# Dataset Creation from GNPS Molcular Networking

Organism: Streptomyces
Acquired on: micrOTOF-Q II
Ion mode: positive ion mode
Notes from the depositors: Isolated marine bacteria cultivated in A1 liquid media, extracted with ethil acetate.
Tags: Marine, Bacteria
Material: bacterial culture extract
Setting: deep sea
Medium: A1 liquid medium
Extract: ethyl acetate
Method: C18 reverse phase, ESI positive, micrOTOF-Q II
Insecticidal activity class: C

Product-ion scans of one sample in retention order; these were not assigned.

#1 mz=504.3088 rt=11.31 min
96.076 11
104.043 3
110.076 3
120.079 19
124.075 35
129.066 3
130.059 4
160.100 4
255.172 5
265.099 3
273.177 24
274.178 5
275.086 4
280.113 3
283.095 3
285.093 3
301.090 3
343.153 3
348.120 3
351.075 3
363.112 3
365.114 3
366.116 3
373.213 15
374.194 6
389.220 3
391.221 87
392.223 19
393.235 4
453.149 4
471.151 3
485.287 12
486.277 6
487.106 4
502.169 25
504.304 100

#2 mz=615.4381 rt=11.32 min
98.096 3
119.086 1
120.041 1
260.103 1
261.060 1
264.086 1
277.104 1
278.098 1
279.096 1
280.109 1
287.098 2
293.165 2
295.184 3
309.105 2
310.086 1
332.070 1
333.104 1
341.136 1
365.101 1
367.122 1
380.322 1
393.216 1
398.349 7
399.347 2
410.144 1
414.339 10
415.345 2
438.154 1
483.143 1
538.158 1
564.996 1
595.183 1
598.199 2
611.909 1
613.222 3
615.434 100

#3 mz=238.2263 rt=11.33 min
91.048 16
92.057 5
93.069 14
95.081 100
96.083 9
97.058 6
103.051 7
104.043 4
105.069 39
106.028 3
106.079 4
107.084 35
108.096 3
109.015 2
109.096 14
110.056 2
111.077 5
112.120 6
113.107 3
115.058 4
116.069 3
117.086 3
119.084 8
120.049 3
121.099 18
123.109 6
125.071 4
130.084 2
131.086 4
132.052 3
133.109 3
134.100 3
135.148 2
137.091 2
147.115 2
154.067 4

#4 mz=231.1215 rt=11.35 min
92.048 13
95.083 29
96.009 19
97.027 15
99.025 18
103.052 82
104.062 28
105.066 38
106.077 13
107.071 17
108.036 36
109.108 13
110.058 67
111.050 22
112.070 12
115.057 69
116.059 35
117.059 77
120.052 15
121.058 19
127.049 16
128.057 100
129.069 39
130.070 31
132.079 13
133.098 32
134.059 13
140.054 18
141.072 14
142.072 15
144.068 10
146.048 16
153.049 17
154.067 23
155.065 19
178.074 10

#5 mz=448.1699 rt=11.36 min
97.064 2
105.046 2
106.068 2
111.022 3
268.095 3
278.104 3
289.099 2
297.095 3
298.106 2
299.881 2
300.132 5
301.139 2
302.088 3
310.134 3
310.248 2
318.224 2
332.096 2
355.120 2
369.040 2
371.112 2
387.170 2
401.174 5
404.132 3
406.156 3
411.171 2
412.043 2
413.173 3
414.178 3
418.114 2
429.177 3
430.170 4
431.182 4
432.188 3
433.136 2
446.202 5
448.169 100

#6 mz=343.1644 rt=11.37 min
95.005 10
100.080 9
103.049 10
105.073 16
107.119 13
108.002 11
109.040 11
113.049 10
120.043 15
121.027 11
132.053 10
143.054 10
144.068 10
167.057 10
246.097 11
254.103 10
260.160 10
261.117 22
265.096 26
278.107 13
283.096 13
292.935 12
295.115 10
299.003 15
305.113 10
311.151 10
323.092 21
324.123 16
324.275 12
325.125 100
326.101 15
327.267 22
327.985 11
335.121 10
340.075 10
341.107 30

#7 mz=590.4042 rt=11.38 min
107.081 2
124.117 2
126.126 2
132.046 2
274.096 2
294.161 2
295.184 4
318.127 2
319.162 2
321.099 2
330.217 2
334.070 2
335.116 2
335.217 2
351.132 2
362.041 2
366.116 2
374.152 3
379.145 3
396.197 2
398.121 2
421.099 2
422.238 2
439.191 2
452.128 2
453.127 2
455.181 3
481.147 2
502.171 2
504.233 2
572.395 4
573.229 2
574.135 2
574.367 3
588.184 5
590.404 100

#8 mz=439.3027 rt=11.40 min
106.052 2
110.058 2
132.051 2
283.143 2
284.111 2
286.077 2
301.112 2
302.119 3
304.134 2
319.094 2
331.110 2
333.140 2
333.999 2
349.116 2
350.168 2
361.108 2
373.067 3
374.225 2
377.133 2
387.225 3
392.141 3
393.176 2
402.115 2
403.198 2
404.090 2
409.192 2
419.177 3
420.051 8
420.296 2
421.054 3
421.279 6
422.068 3
422.297 3
423.149 4
437.283 39
439.302 100

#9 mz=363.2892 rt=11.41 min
105.070 13
109.063 7
117.071 5
118.066 6
120.044 9
129.060 13
131.066 6
133.052 13
152.012 5
154.076 6
155.065 7
259.082 12
260.081 5
261.117 17
271.092 6
278.105 100
279.115 6
282.042 7
286.124 7
297.040 15
298.060 9
299.070 14
300.068 10
301.077 5
301.155 6
314.054 23
315.057 13
327.253 8
329.098 6
343.168 49
344.020 5
344.171 16
345.130 45
346.128 14
347.125 5
361.135 6

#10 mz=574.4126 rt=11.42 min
98.094 9
99.096 1
126.126 1
366.313 1
380.331 2
398.343 4
399.344 1
572.392 2
574.410 100

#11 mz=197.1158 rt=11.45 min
85.064 15
91.050 60
93.066 16
97.025 100
98.907 7
99.003 15
99.073 13
100.111 8
103.050 20
104.061 18
105.071 60
106.068 22
107.062 43
108.044 29
109.006 24
109.067 33
111.041 12
113.018 27
115.061 16
117.065 28
120.066 9
121.054 6
122.065 15
123.120 17
124.043 10
125.020 9
125.081 22
126.090 14
127.075 11
129.055 11
134.056 11
146.075 13
151.107 13
154.065 15
169.139 14
197.120 59

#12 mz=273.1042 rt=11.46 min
91.051 3
103.050 3
105.067 3
106.073 3
107.075 4
109.059 1
111.061 2
111.117 2
115.051 5
116.066 3
117.066 2
119.089 2
120.046 4
121.062 2
121.112 1
123.112 2
128.048 2
129.056 2
130.054 4
131.058 2
132.036 2
134.044 1
138.085 3
139.110 2
142.058 2
143.064 2
154.068 2
155.102 2
170.056 1
193.088 1
255.096 7
256.092 11
257.102 2
259.121 2
271.086 14
273.102 100

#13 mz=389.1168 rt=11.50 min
91.052 10
93.064 19
99.038 23
105.069 17
107.097 12
111.080 14
120.046 11
130.065 36
154.062 9
155.074 15
253.073 41
255.111 13
265.093 10
268.100 13
272.088 15
274.116 10
276.073 11
278.091 13
299.099 26
299.197 32
301.218 10
302.113 10
317.209 100
318.225 17
335.230 60
336.221 13
341.138 11
353.224 28
355.218 12
356.112 12
359.098 11
370.206 13
371.124 13
373.119 15
387.256 41
389.111 87

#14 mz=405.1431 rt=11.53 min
105.058 2
129.056 10
130.056 2
133.051 5
155.062 5
259.087 5
260.092 6
277.102 3
278.105 100
279.104 24
280.107 2
293.112 2

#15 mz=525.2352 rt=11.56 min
117.049 1
130.074 1
262.157 1
273.106 2
274.123 1
277.115 1
286.122 2
302.128 1
309.182 1
317.059 1
326.120 1
343.116 2
345.104 1
364.175 1
377.145 1
388.144 1
389.155 2
394.150 1
395.147 1
396.181 1
445.139 1
465.181 1
473.149 2
487.126 1
488.314 1
489.158 1
490.151 1
491.176 2
505.168 2
507.173 4
508.178 2
509.190 2
510.173 2
522.294 2
523.192 6
525.235 100

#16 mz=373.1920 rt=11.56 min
95.094 22
99.007 20
104.050 35
105.061 43
109.074 48
115.050 36
117.060 34
120.046 22
130.073 26
131.057 30
141.088 19
175.112 21
197.137 19
266.062 20
283.140 29
292.152 31
301.076 20
303.095 25
309.117 22
314.091 30
315.137 25
320.293 22
322.238 20
331.113 69
331.684 23
332.110 50
334.125 20
336.094 25
353.132 38
354.191 54
355.041 33
355.143 36
356.192 37
357.132 46
371.143 100
371.278 43

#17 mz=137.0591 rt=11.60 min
92.043 70
120.044 100
120.181 7
121.054 25
121.311 14
122.224 4
126.294 9

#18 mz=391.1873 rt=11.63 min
91.047 1
106.070 1
107.078 1
120.077 2
121.080 1
122.100 1
131.071 1
171.099 1
186.110 1
242.110 1
257.130 16
258.131 3
355.160 1
373.175 28
374.178 6
375.183 1
389.123 4
391.185 100

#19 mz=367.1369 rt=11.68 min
106.998 10
118.033 4
130.035 2
142.084 2
145.086 3
307.115 100
308.116 14
309.111 8
319.132 3
349.124 5
367.137 10

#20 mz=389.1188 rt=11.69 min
103.052 2
105.069 3
109.094 1
119.036 1
120.049 1
130.064 1
131.067 1
132.063 1
158.047 1
242.109 2
255.102 1
257.129 13
258.103 1
263.079 2
264.093 1
292.093 1
296.112 1
307.105 1
314.004 1
315.123 2
316.020 1
317.219 2
319.103 1
329.094 1
335.222 2
347.153 1
352.175 1
366.655 1
370.114 1
371.148 1
372.158 1
372.731 1
373.174 26
374.178 3
387.180 2
389.117 100

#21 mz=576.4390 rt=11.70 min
98.092 22
382.337 3
398.340 3
400.358 9
574.237 4
574.408 100

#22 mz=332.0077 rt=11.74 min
98.000 2
103.053 2
105.068 7
119.085 2
130.063 15
133.095 2
258.021 2
270.982 2
286.004 100
287.005 13
287.996 13
288.087 2
314.011 2
314.115 3
315.097 4
316.105 3
332.006 12

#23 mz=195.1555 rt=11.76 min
79.049 11
91.055 100
94.019 16
94.068 17
95.075 23
96.062 14
97.027 73
98.049 27
99.034 15
100.069 19
103.055 62
104.058 16
105.068 27
106.042 17
107.051 63
109.067 63
110.028 17
111.051 13
113.055 20
115.052 49
117.079 10
120.051 8
121.061 34
122.075 23
123.046 23
123.109 36
124.016 19
126.052 17
134.075 15
135.095 37
137.123 13
144.101 15
153.102 16
154.057 20
167.074 16
169.117 9

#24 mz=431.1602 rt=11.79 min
103.055 3
130.069 7
132.069 3
154.066 4
252.110 4
259.109 3
262.091 9
263.093 3
264.067 3
265.107 3
269.068 4
278.096 5
279.085 3
280.096 26
281.105 4
284.100 4
292.103 3
294.110 100
295.118 41
296.123 8
302.101 7
307.128 3
320.084 4
352.144 4
353.144 3
377.171 4
379.192 3
396.162 4
397.150 4
412.143 3
412.329 8
413.171 10
414.181 3
415.191 7
416.173 3
429.165 6

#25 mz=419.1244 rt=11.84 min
105.069 6
115.056 5
120.041 4
130.065 12
143.082 5
261.094 4
262.076 4
264.072 3
267.090 4
268.055 9
269.146 4
271.092 4
272.078 4
273.120 4
281.126 3
282.080 62
283.084 100
284.086 13
290.069 4
291.106 4
292.139 4
302.115 4
329.995 3
336.109 3
359.118 3
381.166 3
385.119 3
399.166 9
399.329 4
400.154 7
401.125 7
402.154 9
403.125 6
417.164 9
417.354 19
419.130 52

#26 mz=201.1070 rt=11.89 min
89.036 10
90.040 12
91.050 51
92.054 22
93.026 15
95.080 13
96.067 12
98.091 12
101.053 15
102.045 14
103.057 51
104.035 12
105.069 81
106.070 27
107.056 52
108.069 10
109.116 16
114.037 10
115.050 45
116.074 12
117.063 10
117.937 11
118.055 23
118.145 11
119.078 27
120.044 100
121.053 24
123.075 11
128.051 18
130.072 28
131.075 13
132.041 29
133.062 20
139.102 14
157.128 12
187.125 12

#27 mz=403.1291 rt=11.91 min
105.059 4
129.056 9
130.060 3
132.038 3
133.054 4
155.064 10
259.087 4
260.096 8
266.084 3
267.091 9
278.104 100
279.105 23
401.150 3
403.127 7

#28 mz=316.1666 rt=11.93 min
95.072 5
96.076 5
97.063 12
98.058 4
103.048 2
104.049 5
105.061 7
109.080 3
119.077 3
120.037 3
123.108 3
124.061 23
125.070 100
126.068 7
128.048 3
132.044 24
137.059 5
139.100 13
146.060 2
150.053 3
152.099 3
153.099 2
167.121 46
168.116 3
219.179 3
266.087 3
269.091 2
279.211 2
282.117 4
283.082 2
286.116 2
297.155 2
298.140 11
300.110 4
301.114 6

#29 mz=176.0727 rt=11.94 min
89.030 48
91.038 41
92.061 50
95.079 43
103.050 90
104.045 96
105.062 53
107.079 35
113.038 47
113.962 44
115.051 100
116.060 41
116.990 14
117.060 34
119.067 28
127.034 36
130.033 15
132.050 39

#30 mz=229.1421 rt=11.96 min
93.063 3
94.066 2
95.057 5
96.066 6
103.050 4
104.043 3
107.049 100
108.064 9
115.053 3
117.073 3
120.061 3
121.074 53
122.083 57
123.088 20
129.062 3

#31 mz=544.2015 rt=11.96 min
94.023 3
98.093 11
104.057 3
123.114 3
130.059 2
250.119 6
277.094 4
278.101 12
289.114 2
299.104 3
311.224 3
312.137 4
314.086 3
316.164 3
317.092 3
337.131 3
343.088 3
358.084 3
375.123 3
380.322 3
382.154 45
383.161 3
393.192 3
398.344 100
399.343 19
400.359 4
405.155 4
406.139 3
412.171 4
459.136 3
523.163 3
524.207 3
525.216 4
541.218 5
542.198 17
544.209 42

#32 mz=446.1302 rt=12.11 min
105.068 52
107.074 36
109.100 36
117.065 21
119.084 20
120.045 26
133.101 22
258.104 20
263.083 100
264.088 47
273.060 23
281.095 55
282.101 24
284.107 19
291.074 53
292.114 21
293.112 32
296.121 21
311.132 36
312.132 22
337.283 19
348.112 24
356.160 21
361.310 43
362.308 26
373.306 51
391.326 56
392.106 24
410.138 22
413.150 19
427.169 68
428.133 46
429.167 48
430.164 29
431.196 19
444.148 57

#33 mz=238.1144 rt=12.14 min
104.047 14
105.033 31
106.036 4
132.044 100
133.047 10
150.054 17

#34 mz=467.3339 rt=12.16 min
92.047 6
105.066 7
109.069 3
120.043 4
270.079 4
278.104 5
283.100 3
285.112 5
293.081 3
303.161 4
305.121 3
315.112 3
319.121 4
320.102 4
325.161 3
331.110 4
332.105 4
335.187 3
343.109 4
345.155 4
359.129 3
361.137 4
368.415 3
378.155 4
386.125 3
416.177 4
429.110 4
434.260 3
435.263 3
447.165 11
448.154 5
450.141 14
451.183 6
452.164 3
465.304 17
467.329 100

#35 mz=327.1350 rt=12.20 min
97.064 2
98.091 3
104.047 100
105.047 5
107.049 3
121.061 3
129.056 3
130.041 3
132.043 63
133.059 3
150.057 62
151.061 6
152.048 3
256.146 2
262.064 2
268.127 2
269.078 2
270.223 2
278.114 2
282.102 2
293.090 3
297.103 2
298.164 5
307.085 3
308.037 5
308.149 2
309.112 4
310.055 6
310.209 4
311.107 3
325.160 7

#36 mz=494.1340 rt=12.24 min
105.069 2
116.053 2
283.089 2
311.079 2
329.096 4
339.077 7
357.088 2
359.118 2
368.120 2
384.113 2
385.101 2
386.126 5
396.111 16
397.114 8
412.107 3
414.118 16
415.126 6
416.117 2
428.099 2
430.144 2
438.131 2
441.113 3
455.159 3
456.137 2
457.149 6
458.114 5
459.134 2
473.145 5
474.153 11
475.157 12
476.142 8
477.153 2
478.194 2
491.186 2
492.177 7
494.134 100

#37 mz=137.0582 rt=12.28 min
93.046 23
120.042 100
120.202 11

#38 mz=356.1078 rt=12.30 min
90.013 14
93.057 25
103.054 13
104.050 28
107.049 79
110.069 13
111.083 19
120.047 37
121.078 12
128.040 14
132.051 30
134.081 13
144.049 21
146.071 17
155.072 12
269.067 29
274.103 19
290.069 13
294.192 19
301.098 19
303.241 17
306.143 13
309.185 25
310.103 13
311.187 15
321.153 19
322.182 51
327.129 24
337.108 25
338.127 24
339.109 25
340.194 100
341.121 15
341.201 13
349.146 12
354.141 42

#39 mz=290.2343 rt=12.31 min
91.053 25
93.064 16
95.082 29
97.006 7
97.067 39
103.050 23
104.062 7
105.071 100
106.066 10
107.079 35
108.049 7
109.072 40
110.061 10
115.053 11
116.058 14
117.064 31
119.080 15
120.043 12
121.097 48
127.113 49
128.111 20
129.075 15
130.032 7
133.106 8
135.092 21
139.110 45
151.112 63
152.110 11
155.106 9
170.119 7
237.191 11
255.201 43
256.204 16
273.082 13
274.063 12
288.187 14

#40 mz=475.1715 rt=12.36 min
91.050 7
100.018 5
105.067 12
111.024 6
113.040 5
125.041 7
169.035 5
277.216 4
278.111 12
279.101 6
280.109 6
287.074 4
291.112 7
294.096 6
300.079 5
307.092 6
315.102 5
330.129 5
342.121 4
387.150 6
398.183 5
413.136 8
421.158 5
423.127 6
427.127 6
431.173 7
439.165 6
441.131 43
442.134 12
455.143 9
457.167 15
458.163 6
459.139 100
460.141 19
473.222 25
475.173 36
